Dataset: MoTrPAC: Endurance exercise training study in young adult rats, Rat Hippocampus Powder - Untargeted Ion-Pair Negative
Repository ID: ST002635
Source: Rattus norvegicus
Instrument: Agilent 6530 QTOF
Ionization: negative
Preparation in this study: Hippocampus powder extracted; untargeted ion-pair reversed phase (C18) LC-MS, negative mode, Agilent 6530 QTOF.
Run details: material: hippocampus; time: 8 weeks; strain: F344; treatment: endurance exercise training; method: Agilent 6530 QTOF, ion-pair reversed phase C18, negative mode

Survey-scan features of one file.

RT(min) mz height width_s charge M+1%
9.93 708.996 6.8e3 5 1 22
9.95 980.017 3.3e5 4 1 22
9.95 982.991 2.5e5 3 1 21
9.95 955.972 1.4e4 3 - -
9.95 1033.988 1.4e4 5 - -
9.95 796.029 1.2e4 6 1 26
9.95 1051.947 5.2e3 3 - -
9.95 1009.991 4.7e3 4 - -
9.95 809.982 4.4e3 10 1 24
9.96 660.974 1.1e4 5 - -
9.96 1109.985 4.8e3 6 - -
9.98 748.007 1.2e4 7 1 20
9.98 875.034 1.1e4 11 1 32
10.00 640.031 5.5e3 6 1 18
10.01 191.020 8.7e3 7 - -
10.08 662.158 4.4e3 8 1 34
10.20 678.984 4.6e3 7 1 22
10.20 700.967 4.4e3 5 - -
10.24 740.187 7.2e3 8 1 38
10.28 61.989 5.1e3 16 - -
10.31 146.966 9.7e3 10 - -
10.38 1021.176 6.0e3 6 1 41
10.39 999.193 1.6e4 6 1 39
10.39 673.120 1.5e4 6 1 27
10.39 325.066 1.2e4 6 1 15
10.39 615.140 8.0e3 5 1 26
10.39 993.178 5.6e3 6 1 44
10.39 695.103 5.1e3 9 1 30
10.39 593.158 4.7e3 5 1 32
10.39 941.213 4.5e3 5 1 38
10.41 629.156 2.6e5 6 1 26
10.41 607.174 2.4e5 6 1 26
10.41 303.084 2.3e5 6 1 12
10.41 955.228 8.1e4 6 1 40
10.41 651.138 5.7e4 6 1 25
10.41 977.210 4.8e4 6 1 44
10.41 285.073 3.8e4 6 1 17
10.41 971.196 9.3e3 6 1 39
10.41 645.124 7.5e3 6 1 32
10.43 790.168 5.5e3 8 1 35
10.48 687.107 8.0e3 8 1 28
10.48 766.157 6.5e3 5 1 45
10.48 1114.211 6.2e3 4 - -
10.49 788.139 1.5e4 5 1 35
10.49 810.122 5.5e3 5 1 40
10.51 462.067 1.7e4 7 1 20
10.53 947.122 6.4e3 6 1 31
10.53 925.140 5.4e3 6 1 37
10.53 969.103 4.7e3 5 1 37
10.54 691.276 4.9e4 5 1 44
10.54 484.049 1.3e4 7 1 22
10.54 713.258 8.1e3 5 1 39
10.54 345.135 7.0e3 6 1 22
10.54 427.137 5.3e3 7 1 27
10.54 852.171 5.3e3 6 1 45
10.56 408.130 1.4e4 7 1 23
10.56 430.112 4.8e3 7 1 22
10.63 579.027 1.8e4 7 1 19
10.63 601.009 4.5e3 8 1 32
10.66 686.142 7.7e3 7 1 44
10.68 832.099 4.9e3 8 1 32
10.69 146.966 1.1e4 14 - -
10.71 784.149 2.7e4 7 1 35
10.71 806.132 7.7e3 7 1 39
10.73 991.209 1.8e4 7 1 44
10.73 1013.190 8.2e3 7 1 47
10.81 320.063 1.3e4 6 1 20
10.81 685.095 6.3e3 6 1 35
10.83 663.114 1.5e4 5 1 29
10.84 849.039 1.0e4 7 1 27
10.84 871.022 5.9e3 7 1 35
10.86 505.989 1.8e4 8 1 16
10.88 527.971 5.9e3 10 1 18
10.89 744.084 5.7e3 8 1 24
11.23 130.944 5.8e3 41 - -
11.24 124.984 9.4e3 38 - -
11.26 1124.086 8.5e3 10 1 40
11.28 1071.176 1.0e5 7 1 44
11.28 1115.138 1.9e4 9 1 45
11.28 326.193 1.1e4 42 1 15
11.28 1137.120 1.1e4 9 1 46
11.29 1093.157 4.2e4 8 1 39
11.29 1159.102 6.5e3 11 1 46
11.36 766.106 8.8e4 7 1 27
11.36 810.069 8.9e3 7 1 35
11.36 895.047 8.6e3 8 1 30
11.36 873.065 7.8e3 7 1 31
11.38 788.088 2.8e4 7 1 24
11.38 1065.001 4.9e3 6 1 29
11.68 212.980 4.4e3 8 - -
11.92 61.989 4.3e4 26 - -
11.92 402.297 6.9e3 10 1 34
11.92 399.323 5.4e3 9 1 31
11.92 339.302 4.3e3 8 1 14
13.45 558.329 5.7e3 5 1 26
13.47 473.218 1.4e4 6 1 33
13.49 59.015 4.7e3 8 - -
13.57 447.135 4.6e3 6 - -
13.74 537.343 5.6e3 7 1 29
13.77 542.334 2.6e5 6 1 34
13.77 539.359 2.4e5 6 1 33
13.77 61.989 1.0e5 9 - -
13.77 1019.703 1.4e4 5 1 64
13.77 146.966 1.1e4 13 - -
13.77 621.362 5.1e3 6 1 34
13.77 838.543 4.6e3 7 1 55
13.77 141.017 4.6e3 6 - -
13.77 515.315 4.5e3 6 1 28
13.90 59.014 4.9e3 62 - -
13.99 911.764 5.0e3 31 - -
14.07 982.990 1.3e5 6 1 22
14.07 980.016 1.0e5 4 1 26
14.10 124.984 6.8e3 30 - -
14.14 1081.718 5.3e3 29 - -
14.20 470.261 1.2e4 24 - -
14.22 996.741 5.3e3 26 - -
14.25 654.419 5.4e3 7 - -
14.27 326.185 5.9e3 7 1 22
14.27 471.251 4.5e3 7 - -
14.42 124.983 6.0e3 38 - -
14.44 561.344 1.4e4 7 1 32
14.44 806.999 4.6e3 7 - -
14.45 382.122 6.7e3 7 - -
14.45 637.047 6.0e3 7 - -
14.45 722.023 5.2e3 7 1 30
14.49 982.968 1.6e4 7 - -
14.49 979.993 1.5e4 7 1 32
14.52 982.991 1.5e4 22 - -
14.60 481.123 9.2e3 11 1 24
14.60 821.033 5.9e3 10 1 26
14.60 481.300 5.3e3 7 1 47
14.62 312.172 2.0e4 9 - -
14.62 808.597 8.1e3 22 - -
14.62 651.079 7.6e3 12 1 27
14.62 736.056 5.6e3 11 - -
14.62 815.282 4.7e3 8 1 38
14.62 983.998 4.3e3 22 - -
14.64 623.345 5.2e3 8 1 47
14.65 575.373 3.6e4 10 1 33
14.65 566.102 9.0e3 10 1 22
14.65 645.325 6.5e3 8 1 45
14.65 301.166 6.2e3 7 1 19
14.65 313.169 4.9e3 11 - -
14.65 361.188 4.5e3 7 - -
14.67 311.169 8.4e4 10 - -
14.67 396.147 1.7e4 10 1 22
14.67 421.227 1.2e4 6 1 28
14.67 906.012 4.8e3 13 - -
14.69 393.172 4.8e3 12 1 34
14.70 980.016 1.7e4 22 1 24
14.70 809.601 4.7e3 22 1 61
14.72 643.289 1.8e4 6 1 34
14.72 953.446 4.9e3 9 1 69
14.72 931.464 4.5e3 6 1 61
14.72 481.257 4.4e3 9 1 29
14.74 619.289 3.1e5 5 1 32
14.74 704.266 4.7e4 8 1 31
14.74 701.292 2.3e4 5 1 34
14.74 789.245 1.9e4 6 1 35
14.74 874.222 1.1e4 6 1 45
14.74 959.199 6.7e3 8 1 35
14.74 1044.177 4.7e3 8 1 37
14.75 1188.564 5.8e3 4 1 67
14.75 786.270 5.2e3 7 1 35
14.77 568.268 9.0e4 7 1 28
14.77 653.247 1.8e4 6 1 32
14.77 675.228 8.2e3 7 1 34
14.77 590.251 6.6e3 7 1 38
14.77 760.205 5.6e3 7 1 31
14.79 555.275 2.9e4 6 1 30
14.79 544.277 6.1e3 11 1 39
14.82 531.273 1.7e4 6 1 29
14.84 325.185 8.0e4 6 1 27
14.84 524.278 3.8e4 5 1 33
14.84 653.299 1.2e4 6 1 41
14.84 410.162 1.2e4 6 1 28
14.84 609.256 8.3e3 5 1 37
14.84 629.320 6.7e3 5 1 44
14.84 626.347 5.4e3 5 - -
14.85 589.389 2.4e4 6 1 40
14.90 590.349 7.5e3 5 1 30
14.90 327.164 4.5e3 4 - -
14.92 609.211 2.5e4 6 1 30
14.92 972.299 1.2e4 5 1 45
14.92 694.181 1.1e4 6 1 32
14.92 850.406 7.6e3 5 1 61
14.92 779.153 6.7e3 7 1 43
14.92 872.387 5.2e3 5 1 63
14.92 892.449 4.7e3 6 1 46
14.93 524.240 1.1e5 6 1 35
14.93 629.274 2.6e4 8 1 36
14.93 626.300 2.4e4 8 1 37
14.93 606.237 9.8e3 5 1 35
14.93 1049.485 4.9e3 5 1 82
14.93 864.124 4.9e3 7 1 24
14.93 1091.529 4.7e3 5 1 59
14.95 714.244 5.2e3 6 1 40
14.95 1025.486 4.5e3 5 1 41
14.95 483.238 4.4e3 7 - -
14.97 500.241 4.6e4 6 1 29
14.97 1067.532 6.5e3 6 1 68
14.97 1043.534 5.1e3 5 1 59
14.97 582.239 4.9e3 6 1 41
14.98 605.277 7.0e4 5 1 33
14.98 602.302 5.7e4 5 1 35
14.98 571.247 2.0e4 5 - -
14.98 146.955 1.7e4 6 - -
14.98 979.943 1.3e4 8 - -
14.98 585.213 1.1e4 6 1 31
14.98 684.299 5.9e3 5 1 39
14.98 670.184 5.6e3 6 1 35
14.98 124.975 4.8e3 8 - -
14.98 945.161 4.3e3 5 - -
15.00 61.985 3.9e4 8 - -
15.00 690.248 1.2e4 5 1 33
15.00 775.218 6.0e3 5 1 28
15.00 687.275 5.4e3 5 - -
15.05 339.200 3.2e4 9 - -
15.05 326.193 8.8e3 99 - -
15.05 325.185 8.1e3 7 - -
15.05 424.179 5.5e3 7 1 27
15.05 311.169 4.8e3 21 1 18
15.07 597.305 1.9e4 7 1 26
15.07 483.274 1.3e4 7 1 33
15.08 698.288 1.3e5 6 1 38
15.08 695.313 1.2e5 6 1 39
15.08 61.989 7.7e4 13 - -
15.13 554.305 4.5e4 4 1 28
15.15 522.284 1.4e4 7 1 21
15.18 509.289 3.6e4 8 1 27
15.18 572.302 6.8e3 8 1 25
15.18 594.267 5.9e3 11 1 30
15.22 546.302 5.6e3 5 1 32
15.22 526.295 5.1e3 8 1 28
15.23 478.294 1.2e4 6 - -
15.23 544.326 9.9e3 5 1 34
15.23 524.319 7.8e3 6 1 25
15.23 668.315 7.7e3 5 1 32
15.23 753.291 5.4e3 5 1 28
15.23 255.233 5.4e3 7 1 20
15.23 838.270 5.2e3 6 1 38
15.25 583.337 4.6e4 6 1 30
15.25 687.383 5.0e3 6 1 46
15.27 537.256 5.1e3 7 1 25
15.28 452.278 2.3e4 6 1 23
15.28 947.610 7.1e3 5 1 45
15.30 1049.679 1.5e4 6 1 60
15.30 982.208 7.6e3 11 - -
15.30 721.327 5.0e3 9 1 31
15.32 557.321 2.5e5 9 1 28
15.32 554.347 2.4e5 7 1 32
15.32 1052.653 4.9e4 6 1 54
15.32 642.299 2.6e4 10 1 28
15.32 636.349 2.2e4 7 1 31
15.32 639.324 2.1e4 8 1 33
15.32 1137.630 2.0e4 7 1 52
15.32 727.276 1.2e4 10 1 28
15.32 722.534 6.3e3 5 1 39
15.32 480.309 5.6e3 9 - -
15.32 1152.164 4.8e3 12 1 32
15.32 1134.656 4.6e3 6 1 50
15.33 897.231 1.1e4 10 1 32
15.33 724.302 5.2e3 7 1 26
15.35 146.966 3.2e4 32 - -
15.35 812.254 1.7e4 10 1 32
15.35 1067.186 6.4e3 11 - -
15.37 550.335 5.2e3 10 1 37
15.38 973.627 5.3e3 6 1 54
15.40 478.294 3.1e4 6 1 24
15.40 1078.668 1.3e4 7 1 56
15.40 59.015 6.6e3 27 - -
15.40 563.272 6.2e3 7 1 37
15.42 583.337 1.2e5 8 1 29
15.42 580.362 8.9e4 8 1 36
15.42 437.291 1.3e4 6 1 28
15.42 528.309 1.1e4 7 1 40
15.42 662.365 9.9e3 7 1 36
15.42 665.341 9.7e3 8 1 33
15.42 1163.646 6.3e3 8 1 66
15.43 668.315 1.8e4 9 1 28
15.43 838.269 1.1e4 9 1 37
15.43 753.292 9.0e3 9 1 38
15.43 923.247 8.0e3 10 1 33
15.43 1104.683 8.0e3 6 1 62
15.45 848.581 1.1e4 6 1 65
15.45 1008.224 6.5e3 10 1 32
15.45 1093.202 4.7e3 11 1 36
15.47 327.233 3.8e4 6 1 25
15.47 412.211 1.3e4 6 1 31
15.47 409.237 9.7e3 6 1 24
15.47 822.568 7.3e3 5 1 53
15.50 599.321 3.1e4 6 1 35
15.50 684.299 5.9e3 6 1 38
15.50 640.345 5.0e3 7 1 37
15.53 436.284 1.1e4 7 - -
15.53 653.456 5.0e3 5 1 53
15.55 824.582 1.5e4 7 1 52
15.55 798.565 1.2e4 6 1 51
15.57 303.234 4.1e5 6 1 26
15.57 629.455 1.2e5 6 1 43
15.57 607.473 7.2e4 5 1 40
15.57 473.283 5.2e4 6 1 36
15.57 385.236 3.8e4 7 1 26
15.57 714.432 1.8e4 7 1 49
15.57 955.677 1.3e4 5 1 79
15.57 711.459 1.1e4 6 1 53
15.57 737.487 6.3e3 7 1 47
15.58 388.211 6.8e4 7 1 21
15.58 470.214 1.2e4 8 1 31
15.58 524.300 1.2e4 7 1 36
15.58 467.240 1.0e4 8 1 21
15.58 473.189 6.8e3 8 1 38
15.58 552.217 4.8e3 7 1 36
15.60 124.984 6.6e3 60 - -
15.63 547.277 1.9e4 7 1 29
15.65 462.299 6.8e4 7 1 27
15.65 632.255 1.1e4 8 1 31
15.65 717.232 9.4e3 8 1 31
15.65 802.210 8.6e3 7 1 41
15.65 887.188 7.5e3 7 1 31
15.65 972.164 6.3e3 7 1 31
15.65 605.456 4.8e3 5 1 40
15.67 982.991 1.5e4 149 - -
15.67 544.300 6.0e3 8 1 40
15.78 585.353 1.4e4 8 - -
15.83 59.015 4.4e3 21 - -
15.83 389.302 4.4e3 7 1 36
15.93 650.265 6.7e3 7 1 36
15.93 990.175 4.6e3 6 1 31
15.95 480.310 3.6e4 7 1 26
15.95 565.288 1.0e4 7 1 26
15.95 735.242 6.1e3 6 1 35
15.95 820.220 5.3e3 6 1 34
16.00 585.353 1.1e5 10 1 29
16.00 582.378 6.8e4 9 1 30
16.00 670.330 1.9e4 10 1 30
16.00 1108.716 6.0e3 6 1 52
16.00 664.382 5.4e3 10 1 40
16.02 840.285 1.6e4 12 1 41
16.02 925.263 1.3e4 12 1 36
16.02 1180.195 7.4e3 12 1 31
16.02 667.356 6.8e3 10 1 46
16.03 778.597 1.9e4 6 1 42
16.03 755.307 1.2e4 11 1 31
16.03 1010.240 9.1e3 12 1 38
16.03 1095.217 8.3e3 13 1 37
16.05 255.233 1.1e5 6 1 20
16.05 511.473 2.5e4 6 1 38
16.05 533.455 2.0e4 6 1 37
16.05 337.236 1.5e4 7 1 20
16.05 340.211 1.4e4 7 1 19
16.05 422.214 6.9e3 8 1 24
16.05 419.239 6.2e3 7 1 19
16.07 615.458 4.7e3 7 1 52
16.12 611.368 5.8e3 9 1 33
16.17 331.265 1.3e4 6 1 33
16.17 559.471 5.3e3 6 1 37
16.17 537.489 4.8e3 7 1 36
16.17 804.614 4.7e3 7 1 67
16.18 281.249 9.1e4 6 1 21
16.18 563.505 1.8e4 5 1 42
16.18 585.486 1.7e4 6 1 39
16.18 363.252 1.6e4 7 1 23
16.18 366.227 1.6e4 7 1 25
16.20 448.229 6.0e3 7 1 21
16.20 445.256 5.4e3 7 1 32
16.22 1081.719 6.7e3 59 - -
16.25 826.787 6.7e3 82 - -
16.27 464.314 1.3e4 8 1 29
16.28 996.741 6.9e3 61 - -
16.28 911.764 6.8e3 84 1 12
16.37 741.809 5.7e3 59 - -
16.42 1166.696 6.3e3 54 1 12
16.45 470.262 6.6e3 9 1 36
16.51 1062.018 8.5e3 9 2 103
16.51 1073.008 4.6e3 8 2 85
16.55 978.594 2.2e4 6 1 64
16.55 915.598 1.5e4 7 1 61
17.00 447.271 8.7e3 9 1 28
17.01 589.518 3.5e4 8 1 38
17.01 567.536 3.2e4 7 1 40
17.01 671.522 8.6e3 7 1 48
17.01 674.496 5.4e3 8 1 49
17.01 1011.858 4.7e3 10 1 62
17.01 532.248 4.5e3 9 1 24
17.03 283.265 1.3e5 7 1 23
17.03 365.268 2.9e4 8 1 22
17.03 368.242 2.8e4 9 1 25
17.03 951.896 2.4e4 9 1 81
17.03 450.245 1.2e4 8 1 30
17.05 453.219 5.0e3 8 1 19
17.08 916.472 1.4e4 8 2 103
17.13 309.280 4.8e3 7 1 21
17.15 1085.035 4.4e3 9 1 20
17.18 1063.028 1.7e4 9 2 113
17.18 1074.018 8.3e3 10 2 89
17.18 1084.032 5.4e3 9 2 120
17.21 793.536 8.4e3 41 - -
17.31 793.560 8.7e3 5 - -
17.33 794.541 4.5e3 49 - -
